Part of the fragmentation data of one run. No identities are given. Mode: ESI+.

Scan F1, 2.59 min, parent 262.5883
101.061 9
111.085 12
124.094 11
135.078 9
145.054 10
151.013 10
155.110 10
158.993 15
171.119 12
173.127 16
182.057 10
185.082 11
197.063 11
199.112 13
219.023 9
227.072 31
242.086 10
245.096 13
251.083 100
252.093 11
260.093 19
261.041 9

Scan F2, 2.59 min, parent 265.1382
119.082 61
130.046 63
147.078 65
156.108 80
157.055 63
159.089 63
166.080 61
181.131 62
193.042 70
193.085 97
198.080 70
209.120 69
221.020 63
224.059 76
227.116 61
229.129 61
234.089 66
245.071 61
245.105 67
246.075 66
251.084 72
265.141 100

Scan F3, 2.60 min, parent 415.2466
86.099 5
89.025 4
89.059 56
125.091 5
133.085 100
134.086 10
151.096 4
175.097 7
177.112 82
178.114 4
219.122 5
221.138 12
222.136 4
265.163 6
283.178 5
295.096 5
309.187 5
327.203 16
328.201 6
353.218 6
371.222 16
388.238 4

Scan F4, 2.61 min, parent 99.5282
79.019 100
81.519 53

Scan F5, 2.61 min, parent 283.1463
95.089 10
115.081 16
151.077 10
161.018 11
170.994 11
189.095 10
201.066 10
207.097 10
219.091 15
224.995 10
229.122 14
230.111 12
242.080 10
247.142 10
251.084 22
253.083 10
261.080 13
263.087 12
265.142 15
266.144 13
268.092 10
283.150 100

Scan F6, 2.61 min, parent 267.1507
97.030 82
109.099 73
121.060 76
125.986 70
127.144 64
130.996 65
131.026 73
137.058 65
151.040 69
151.148 73
159.076 65
169.154 66
185.093 64
185.131 66
216.975 66
224.124 73
231.124 66
233.067 70
248.077 72
249.111 100
260.093 65
265.141 66

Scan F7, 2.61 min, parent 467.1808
137.066 14
177.048 13
184.071 17
187.146 17
215.085 13
218.099 15
222.115 13
227.123 15
294.225 15
307.047 12
321.088 16
329.158 12
347.102 14
349.124 16
372.134 14
377.212 13
391.090 18
393.092 13
421.264 12
423.166 13
465.196 14
467.186 100

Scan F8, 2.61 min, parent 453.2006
140.984 44
160.097 53
197.137 50
209.045 41
209.127 52
210.108 52
211.096 47
223.080 45
237.113 41
272.094 63
279.103 45
297.110 42
309.133 41
321.177 44
341.656 43
367.110 42
372.165 42
405.054 55
409.155 44
451.210 60
451.218 74
451.239 100

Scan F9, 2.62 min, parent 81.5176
79.017 100
79.672 17

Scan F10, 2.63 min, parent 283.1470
99.082 12
109.067 12
160.993 11
163.037 12
163.062 12
165.086 11
188.094 12
196.085 14
197.048 14
205.116 11
208.103 11
209.120 17
223.136 11
225.037 12
227.075 13
231.087 12
242.082 11
243.069 11
263.090 12
265.139 15
281.140 12
283.151 100

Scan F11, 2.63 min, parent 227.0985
85.059 20
89.064 20
95.050 22
124.086 21
124.994 23
129.056 24
147.082 21
149.134 24
159.066 20
161.959 21
163.039 20
167.070 32
185.061 22
186.979 19
189.056 22
191.046 20
191.139 45
203.043 23
205.089 25
206.035 20
209.057 21
227.100 100

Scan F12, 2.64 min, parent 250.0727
85.027 42
87.042 38
107.048 51
107.070 38
133.047 49
145.066 42
146.053 70
152.059 44
160.052 42
167.072 51
170.997 37
171.088 40
174.071 41
183.076 37
191.029 38
193.064 100
203.049 70
217.092 38
219.011 48
220.165 37
227.103 85
231.063 41

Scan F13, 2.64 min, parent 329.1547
97.026 24
107.049 100
145.045 45
149.097 55
169.123 30
173.056 32
177.064 30
191.054 24
204.971 23
215.113 24
219.030 24
241.139 25
249.163 25
250.091 25
265.138 24
269.139 56
279.096 28
281.158 24
284.076 26
302.088 27
320.667 24
327.180 36

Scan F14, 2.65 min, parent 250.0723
89.865 44
107.051 59
133.049 49
159.079 100
161.063 51
161.095 42
163.037 59
166.062 43
171.101 42
179.024 44
184.056 46
185.061 48
185.112 54
188.081 55
193.063 47
205.088 46
213.011 52
224.068 48
227.117 46
229.074 45
229.137 46
231.126 49

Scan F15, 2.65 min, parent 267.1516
101.061 11
110.068 11
121.034 11
121.111 12
140.031 11
171.044 10
172.074 11
173.058 11
187.080 14
189.096 14
198.066 11
204.077 10
208.106 22
209.082 10
222.142 10
225.034 10
225.097 12
226.110 10
231.118 10
249.112 100
249.150 23
250.114 13

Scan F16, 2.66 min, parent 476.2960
89.063 20
109.068 19
133.084 28
177.114 40
187.146 17
211.079 19
221.135 18
234.044 17
245.043 18
249.022 18
267.160 23
268.165 19
309.194 22
321.184 22
365.122 17
371.222 20
373.230 18
378.075 17
459.283 100
460.291 21
474.142 19
474.220 21

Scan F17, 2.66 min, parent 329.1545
85.030 43
94.071 36
107.049 100
144.106 36
149.093 62
178.075 41
189.119 37
203.072 49
212.113 36
227.102 35
239.124 35
247.078 37
250.078 40
264.089 34
269.137 56
286.058 35
299.058 38
299.227 39
301.085 36
308.056 36
310.086 35
320.104 50

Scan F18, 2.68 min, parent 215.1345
95.089 11
109.104 11
110.106 14
126.127 9
137.097 13
138.097 10
143.052 10
154.122 62
155.128 16
158.069 9
159.026 12
161.081 11
163.077 10
167.069 10
172.132 100
173.133 16
180.112 10
184.090 10
191.056 9
193.084 9
197.129 34
215.133 20

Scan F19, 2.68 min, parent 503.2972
87.043 20
89.058 45
89.074 16
133.086 100
137.068 16
177.113 61
178.120 16
195.104 23
221.137 26
229.077 17
233.074 16
253.150 19
265.165 30
267.155 29
271.082 28
398.263 16
407.201 19
459.279 18
460.280 17
472.721 16
495.189 19
501.150 17

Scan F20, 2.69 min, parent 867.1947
163.039 57
205.013 32
247.059 53
271.061 39
272.063 36
273.071 30
287.057 100
288.056 40
289.069 36
361.167 38
395.066 30
407.071 49
409.094 93
427.103 39
451.092 43
543.093 47
559.100 33
577.141 43
578.140 31
579.146 96
580.143 31
593.194 51

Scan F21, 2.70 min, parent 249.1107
83.050 20
111.078 19
121.102 24
139.081 24
149.104 24
157.084 66
161.061 49
164.024 20
165.063 20
175.097 73
183.077 27
185.116 40
203.073 22
213.112 100
213.143 24
214.111 30
222.151 19
227.103 47
231.053 23
231.123 98
232.129 39
233.070 30

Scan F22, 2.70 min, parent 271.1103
83.085 59
114.099 51
129.104 42
135.115 50
138.025 40
139.051 55
177.083 45
193.078 52
203.174 43
205.090 41
211.080 41
225.076 66
228.057 48
237.184 45
238.144 49
241.096 40
250.083 100
251.108 44
253.077 40
260.100 51
261.109 50
262.091 45

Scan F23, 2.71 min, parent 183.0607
97.963 21
113.961 23
123.042 100
124.083 21
125.021 21
125.054 26
136.030 26
137.056 23
137.095 21
138.910 21
140.044 45
141.960 43
142.064 27
147.116 26
153.050 24
155.070 69
159.077 25
160.065 23
162.055 28
164.055 28
167.033 28
169.082 26

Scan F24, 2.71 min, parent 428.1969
104.104 29
169.035 26
177.990 40
181.046 28
184.073 100
200.085 25
202.083 28
226.110 36
232.099 26
243.075 33
249.117 38
250.072 30
251.126 48
255.114 44
268.159 32
305.092 39
315.216 26
342.164 26
384.143 28
387.063 27
390.143 29
428.201 58

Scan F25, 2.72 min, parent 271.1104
125.063 48
145.016 56
152.057 50
166.070 53
193.065 53
195.039 56
203.174 54
207.137 52
218.088 51
220.064 58
221.061 45
222.077 48
232.090 52
237.154 48
242.098 56
243.078 51
247.030 52
249.110 100
250.113 47
253.144 45
264.092 55
268.073 68

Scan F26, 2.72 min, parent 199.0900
82.025 8
85.028 10
109.066 14
114.979 6
121.063 7
140.049 9
141.133 6
145.023 6
147.060 7
155.051 7
157.065 7
157.997 6
159.969 5
165.975 7
169.035 5
169.108 8
171.078 7
175.060 8
176.972 15
181.087 7
182.089 7
199.093 100

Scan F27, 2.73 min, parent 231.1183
95.085 43
111.081 44
113.092 44
114.977 44
117.041 63
121.036 44
131.054 43
139.072 42
142.070 53
144.042 54
148.064 54
157.082 67
162.052 87
167.106 42
171.151 43
178.054 46
181.057 44
183.106 46
213.116 88
221.123 49
223.095 48
231.122 100

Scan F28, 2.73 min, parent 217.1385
97.101 37
107.084 43
111.119 43
125.094 38
129.052 60
135.047 54
136.082 43
157.047 40
165.084 42
171.138 38
175.031 42
180.909 46
181.054 38
186.075 46
187.062 38
196.084 44
197.040 38
201.108 38
204.103 56
205.092 100
208.117 59
213.097 41

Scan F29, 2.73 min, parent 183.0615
77.033 16
95.050 26
97.914 15
108.956 16
114.114 16
117.035 19
123.044 59
124.047 25
129.041 16
129.070 15
137.093 18
140.047 26
141.038 16
141.055 18
150.064 21
151.062 17
155.034 15
155.070 100
159.972 32
160.052 15
165.087 17
181.065 16

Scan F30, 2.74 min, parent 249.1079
116.059 37
153.099 30
157.065 32
157.087 58
159.083 65
160.085 39
169.076 33
171.088 31
176.096 32
183.068 35
184.049 29
187.077 46
189.090 100
203.066 31
204.063 71
207.056 31
209.080 30
213.113 55
214.115 43
219.097 31
230.051 39
231.121 60

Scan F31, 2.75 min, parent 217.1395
93.066 47
95.083 43
96.105 50
101.060 47
103.039 67
107.055 66
111.041 53
112.952 43
113.096 44
126.048 57
131.104 44
136.026 50
155.067 85
171.105 45
172.071 54
173.083 52
195.080 44
196.080 46
199.132 47
204.081 100
206.112 51
207.036 57

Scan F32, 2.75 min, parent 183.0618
95.048 69
99.044 16
101.949 14
109.100 14
111.067 14
113.921 17
116.979 17
123.043 100
124.043 15
131.992 15
141.959 19
143.014 14
150.054 15
153.062 18
155.036 14
155.070 70
155.969 14
159.971 14
160.970 15
165.085 16
173.114 14
180.070 14

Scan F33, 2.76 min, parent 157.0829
83.086 71
84.088 27
87.081 28
91.051 32
94.067 27
105.008 31
111.080 78
112.088 34
116.972 29
120.038 26
122.070 28
128.030 38
130.999 24
134.039 25
139.075 28
146.053 33
147.060 33
148.042 28
149.017 29
149.107 27
154.056 33
157.085 100

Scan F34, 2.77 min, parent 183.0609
93.035 10
95.049 20
116.001 11
116.967 10
123.045 26
123.094 11
124.048 20
125.058 10
140.078 13
141.956 16
143.066 13
150.066 12
153.057 11
155.071 33
159.106 10
159.964 11
160.069 11
166.090 10
170.058 10
172.084 11
173.063 12
183.064 100

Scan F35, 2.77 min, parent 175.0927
80.022 16
81.070 12
83.083 13
106.991 16
111.080 28
113.100 16
114.099 15
121.062 14
124.987 12
131.001 16
139.074 42
149.041 18
154.063 13
156.116 15
157.010 14
157.085 100
158.001 12
158.093 16
159.117 16
172.034 15
173.033 20
175.095 50

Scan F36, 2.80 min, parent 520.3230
133.088 41
134.087 17
141.104 19
175.091 20
177.109 29
178.061 18
205.047 17
219.100 29
219.132 27
242.092 19
265.139 20
267.115 17
267.157 18
307.114 19
348.098 18
358.162 18
359.174 28
393.100 18
441.175 18
503.309 100
504.309 47
505.326 20

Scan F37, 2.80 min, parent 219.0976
115.028 10
120.079 9
129.054 10
137.035 10
137.062 10
141.070 10
148.017 10
156.073 9
165.077 11
172.120 9
174.064 19
175.070 12
187.083 13
189.091 68
190.092 15
191.081 9
198.108 11
200.073 10
201.089 34
201.115 14
212.150 9
219.101 100

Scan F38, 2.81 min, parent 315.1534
111.079 9
127.072 12
150.068 8
151.037 9
199.082 8
209.097 9
211.075 50
212.080 21
225.092 33
226.092 9
233.068 9
235.034 11
237.089 18
238.097 12
251.107 9
279.138 100
280.140 33
281.146 10
297.147 27
299.190 8
304.139 12
305.096 20

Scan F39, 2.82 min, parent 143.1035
79.050 19
83.048 14
83.085 14
84.959 17
88.023 25
95.134 7
97.105 47
107.083 34
108.096 17
111.037 22
116.970 14
122.015 15
125.098 79
125.985 48
126.102 22
143.106 100

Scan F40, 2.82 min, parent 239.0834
86.105 40
95.048 45
97.099 57
99.078 41
122.067 45
135.076 73
138.097 45
154.041 45
160.085 42
163.109 41
169.053 48
181.048 41
181.082 41
183.097 45
190.087 47
191.068 45
195.085 52
203.100 43
208.057 45
217.076 85
220.109 100
232.087 41

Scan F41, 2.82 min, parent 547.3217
78.100 15
89.060 81
133.086 43
137.065 14
177.112 54
181.052 20
189.007 15
191.054 14
221.137 29
255.114 17
258.085 14
266.158 16
271.111 19
301.078 14
307.147 20
353.217 15
365.085 14
371.223 22
411.691 14
444.147 17
459.272 23
545.198 100

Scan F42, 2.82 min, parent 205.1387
97.065 13
109.068 18
123.084 37
124.992 17
126.969 14
140.052 20
141.090 100
142.095 14
149.094 18
151.077 19
158.994 12
159.079 13
171.065 13
173.083 23
176.062 23
183.054 19
189.084 13
193.081 22
194.075 15
194.095 14
195.094 18
203.094 14

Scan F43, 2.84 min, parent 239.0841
85.066 57
95.084 57
105.024 55
120.083 75
123.079 59
125.098 100
147.077 48
151.077 57
159.067 49
181.086 62
183.068 50
192.098 49
193.093 53
195.025 67
203.143 60
209.077 57
216.050 50
221.111 61
222.152 53
224.092 66
225.037 52
229.092 57

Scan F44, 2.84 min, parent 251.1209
107.051 74
117.099 90
131.001 67
151.109 87
153.129 71
163.001 100
163.113 71
167.069 74
175.031 87
189.103 85
191.068 76
202.061 90
202.990 79
205.085 72
205.133 68
207.177 71
209.123 74
210.054 86
233.095 69
234.150 76
235.135 99
242.111 68

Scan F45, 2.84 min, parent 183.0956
87.048 32
93.073 27
95.048 29
95.085 37
97.964 25
123.044 25
125.048 26
125.986 31
131.994 29
138.100 31
140.048 31
141.958 58
143.961 27
149.048 33
150.041 27
154.019 30
154.088 25
155.068 27
165.092 30
170.054 27
172.084 25
183.099 100

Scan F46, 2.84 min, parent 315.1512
85.066 12
113.024 11
127.106 12
148.044 11
151.036 18
155.106 11
196.088 13
199.076 18
211.071 16
225.099 21
237.082 17
269.137 13
274.069 13
279.136 11
280.141 17
285.124 12
293.096 11
294.078 12
297.146 16
304.129 11
313.138 11
315.147 100

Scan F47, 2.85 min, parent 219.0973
95.045 87
133.013 70
137.056 80
143.052 73
144.047 93
145.040 100
146.058 72
157.071 86
158.074 65
159.082 65
160.047 70
169.038 87
175.115 90
177.987 77
189.095 100
191.109 66
201.090 75
201.112 85
202.095 83
208.103 80
217.072 79
217.092 100

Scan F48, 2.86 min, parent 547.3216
89.060 54
131.073 12
133.086 100
134.089 32
174.074 11
175.101 17
177.113 70
181.044 12
211.093 11
221.134 26
227.132 12
239.145 14
265.171 12
267.178 11
283.169 14
285.165 11
289.153 11
321.135 11
323.137 21
346.033 11
517.567 12
545.210 18

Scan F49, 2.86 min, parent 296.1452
87.042 68
89.061 65
95.081 100
123.083 67
124.086 67
137.096 62
155.093 78
168.110 73
169.053 68
177.118 95
189.067 63
199.118 72
236.091 64
239.245 71
253.081 100
254.053 66
256.073 62
257.241 64
269.145 71
271.255 65
284.052 62
287.130 73

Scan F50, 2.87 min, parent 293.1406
109.074 9
124.046 9
130.085 9
133.082 9
153.065 9
171.085 9
183.071 11
196.088 9
199.106 10
215.082 10
220.026 9
227.099 9
233.066 11
240.114 9
250.153 9
271.133 11
275.145 18
276.130 10
277.121 9
280.098 10
284.049 9
293.144 100

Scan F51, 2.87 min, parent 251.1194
88.073 11
96.085 12
117.090 12
121.097 11
131.053 13
151.079 11
157.060 14
158.994 13
161.057 11
179.063 11
179.112 11
183.146 15
193.136 13
195.080 12
207.135 14
214.097 13
230.117 11
233.083 11
234.982 11
235.147 13
241.090 14
251.123 100

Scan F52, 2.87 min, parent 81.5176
79.016 100
79.076 7

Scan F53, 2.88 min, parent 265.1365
95.087 15
99.042 14
111.077 13
135.080 18
151.077 15
155.065 16
165.137 14
171.057 14
182.126 14
185.074 14
187.072 30
191.079 15
191.109 14
194.083 14
223.091 14
228.171 15
239.069 19
247.125 13
249.031 14
249.113 100
249.154 20
252.071 13

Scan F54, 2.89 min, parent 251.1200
86.094 11
88.072 10
117.089 15
121.062 11
129.051 10
135.080 10
135.103 11
166.039 11
166.118 9
179.064 9
187.023 12
198.063 8
200.071 9
205.084 9
215.102 10
217.030 9
217.080 14
217.121 10
223.100 9
226.049 9
242.088 10
251.124 100

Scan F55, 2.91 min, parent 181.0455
93.031 9
97.993 11
123.043 10
123.077 10
124.052 10
132.051 8
135.083 8
141.020 8
141.962 9
149.034 10
149.063 8
150.063 14
151.069 7
153.057 15
159.069 9
159.984 10
160.061 8
162.002 8
166.024 8
167.020 9
171.065 17
181.049 100

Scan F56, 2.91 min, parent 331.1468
91.036 32
123.039 48
136.042 39
137.059 82
151.074 71
157.064 32
162.062 40
181.051 43
189.084 44
212.078 46
227.104 45
253.121 53
269.082 41
287.128 100
290.071 34
299.077 50
311.104 50
313.142 75
313.203 34
322.091 34
329.166 32
329.219 37

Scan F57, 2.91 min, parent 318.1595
89.059 55
99.042 58
102.069 77
107.016 64
111.043 61
119.037 62
124.987 56
161.061 65
177.109 63
179.096 63
190.999 68
199.090 57
199.123 66
203.077 69
209.149 68
216.067 56
279.122 96
283.040 87
289.211 67
299.240 59
301.106 100
316.161 64

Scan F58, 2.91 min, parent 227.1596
109.018 18
109.102 25
119.082 18
121.102 27
123.076 20
123.115 20
127.073 21
127.110 95
128.114 23
133.098 20
133.110 17
157.102 18
167.167 18
169.125 19
173.128 37
178.075 20
184.987 29
191.143 36
192.153 18
209.120 19
209.153 100
215.110 21

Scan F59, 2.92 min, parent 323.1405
133.068 55
133.084 55
141.093 62
161.061 58
175.140 83
181.049 100
181.086 63
192.070 67
199.090 67
207.125 56
211.071 61
221.069 56
226.080 58
270.056 60
272.072 57
281.090 76
288.075 58
290.108 71
297.144 59
312.086 65
315.131 57
321.127 63

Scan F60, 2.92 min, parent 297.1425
76.038 31
89.058 86
133.086 57
155.096 34
177.110 80
181.050 51
187.056 30
198.125 29
205.073 32
211.073 45
211.117 30
218.111 28
223.070 33
235.071 28
237.092 50
253.156 35
257.245 61
261.131 37
262.078 36
279.080 30
279.136 100
280.146 31

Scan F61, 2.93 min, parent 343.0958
97.027 8
109.029 3
140.049 4
145.047 3
155.071 8
163.074 5
165.057 4
181.050 100
182.053 19
185.201 3
188.064 3
193.047 6
199.061 11
203.126 3
307.089 3
325.094 16
325.171 3
326.084 3
327.089 4
341.187 4
343.100 11

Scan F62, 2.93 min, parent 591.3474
87.045 20
89.059 66
133.085 100
175.094 16
177.062 17
177.112 46
178.112 19
185.106 19
273.074 17
284.139 17
287.054 43
289.130 17
307.152 28
315.163 20
315.665 17
323.145 22
341.050 19
351.135 29
353.221 19
468.180 17
503.023 20
585.288 19

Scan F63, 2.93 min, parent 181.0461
97.070 5
101.999 6
125.058 5
127.112 7
133.016 5
137.061 7
137.096 5
138.033 6
141.057 6
141.958 6
142.064 6
149.060 6
153.055 14
154.056 6
159.066 7
160.077 5
165.094 5
166.034 6
170.077 6
171.044 7
171.062 6
181.049 100

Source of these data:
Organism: Homo sapiens
Acquired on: maXis
Method: maXis Impact, ESI positive
Material: hand skin swab
Extract: ethanol-water (1:1)
Time: 4 months after first collection (Time2)
Project: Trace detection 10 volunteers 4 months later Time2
